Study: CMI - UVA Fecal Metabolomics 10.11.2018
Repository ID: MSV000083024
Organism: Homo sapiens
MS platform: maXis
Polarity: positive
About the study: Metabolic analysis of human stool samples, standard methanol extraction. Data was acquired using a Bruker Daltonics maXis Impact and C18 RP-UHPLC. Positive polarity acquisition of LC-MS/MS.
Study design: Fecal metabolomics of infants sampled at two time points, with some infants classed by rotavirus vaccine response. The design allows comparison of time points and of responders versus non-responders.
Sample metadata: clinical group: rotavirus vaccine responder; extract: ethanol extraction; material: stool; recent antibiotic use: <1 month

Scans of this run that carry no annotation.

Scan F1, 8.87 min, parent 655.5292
81.0703 26
95.0862 27
119.0846 37
121.0957 23
133.1026 45
143.0880 51
145.0996 49
157.1006 56
159.1180 29
161.1328 49
171.1098 33
183.1148 25
199.1529 45
202.1625 24
213.1653 51
227.1768 66
239.1781 57
245.1529 57
247.1697 46
254.2043 54
311.2948 28
337.2524 57
338.1118 38
355.2650 999
356.2683 179
357.2744 62
652.5549 25
653.3946 336

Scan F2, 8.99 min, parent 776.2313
149.0476 211
150.0479 168
207.0319 227
223.0680 143
225.0453 377
250.9667 172
265.0191 205
267.0022 461
268.9788 227
281.0500 285
285.0110 332
286.0068 254
297.0779 291
299.0625 839
300.0607 141
337.1075 143
355.0698 999
356.0742 188
359.0280 242
361.0296 180
371.1028 919
372.1036 512
373.0876 188
429.0940 176
445.1261 270
449.9670 143
693.9810 213
694.0052 203

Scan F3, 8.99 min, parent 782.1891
99.0805 242
101.0671 221
101.0949 289
108.0622 242
117.0978 347
150.0455 578
223.0655 352
224.0681 289
265.0187 268
269.9766 258
271.9459 242
277.1808 226
283.0192 242
299.0662 426
300.0761 300
301.0584 594
302.0826 273
324.9879 263
344.9847 252
355.0628 373
371.1013 279
372.0981 542
373.1041 373
374.0999 284
467.2635 379
575.1755 242
615.5393 326
782.1863 999

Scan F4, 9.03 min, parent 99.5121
78.9924 50
80.9410 47
88.0035 253
89.0045 69
97.0096 999
98.0091 50

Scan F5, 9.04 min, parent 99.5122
78.9987 278
84.9434 77
88.0031 233
88.9999 170
90.0004 135
97.0086 999

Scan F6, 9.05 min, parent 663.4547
108.0849 68
173.0964 65
198.8499 72
233.0338 71
247.2419 86
251.0462 301
264.2713 67
327.0797 938
328.0774 156
329.0959 91
337.1021 79
383.1435 744
384.1437 154
439.2050 999
440.2005 218
441.2036 78
462.3105 68
495.2693 806
496.2659 239
520.5194 67
551.3343 286
552.3305 132
607.3921 819
608.3934 440
609.3772 69
660.0829 71
661.5394 103
663.4588 904

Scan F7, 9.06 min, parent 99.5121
76.9311 27
79.0006 180
79.9967 76
87.9541 31
88.0039 999
89.0039 388
91.0061 72
97.0085 595
97.8779 31
98.0020 220

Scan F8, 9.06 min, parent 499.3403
95.0838 44
105.0329 121
125.0231 48
137.0580 54
149.0096 39
150.0671 40
163.0792 43
190.9022 42
199.0318 36
213.0108 51
215.1071 89
222.0315 61
235.1266 48
239.1438 39
244.1032 35
245.0777 39
281.1069 36
307.2333 39
309.1000 47
311.1414 50
323.2880 66
325.1665 40
334.2751 35
340.8697 39
359.7120 42
377.2809 59
441.2194 81
499.3460 999

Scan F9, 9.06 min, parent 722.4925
79.0525 66
89.0640 50
123.0421 54
203.0808 43
251.0453 207
277.2238 46
325.2772 44
327.0773 782
363.1722 72
383.1408 349
414.1992 43
439.2037 813
440.2067 165
495.2022 65
495.2663 999
496.2676 296
551.3245 185
552.3353 142
607.3923 264
608.3979 204
663.3565 71
663.4579 990
664.4559 430
665.4647 71
685.4363 204
686.4567 50
719.5035 65
720.4846 52

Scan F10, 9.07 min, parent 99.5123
76.9317 109
78.9993 170
83.9956 230
88.0037 775
89.0011 118
97.0098 999
98.0077 304

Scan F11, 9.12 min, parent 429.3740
81.0691 53
85.1009 75
95.0854 39
97.1016 28
107.0861 29
109.1020 30
135.0799 39
149.0962 130
163.1117 185
164.1153 32
165.0914 999
166.0956 55
175.1119 55
177.0907 142
191.1067 106
205.1230 132
215.1453 32
219.1385 66
220.1447 47
233.1539 42
247.1704 30
275.1985 28
289.2203 28
303.2278 48
373.3130 28
401.3430 28
427.3069 32
429.3758 964

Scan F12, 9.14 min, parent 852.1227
79.0648 100
87.0434 278
99.0791 484
100.0825 96
101.0948 367
108.0863 602
115.0762 699
117.0916 909
135.1002 95
137.1069 880
157.1235 397
166.1282 365
175.1345 995
195.1485 250
204.1559 252
212.9133 155
224.1763 112
227.9263 97
233.1748 625
245.9382 147
291.2189 264
309.2310 104
367.2744 216
425.3098 103
483.3625 170
675.9828 140
808.0053 999
809.0077 208
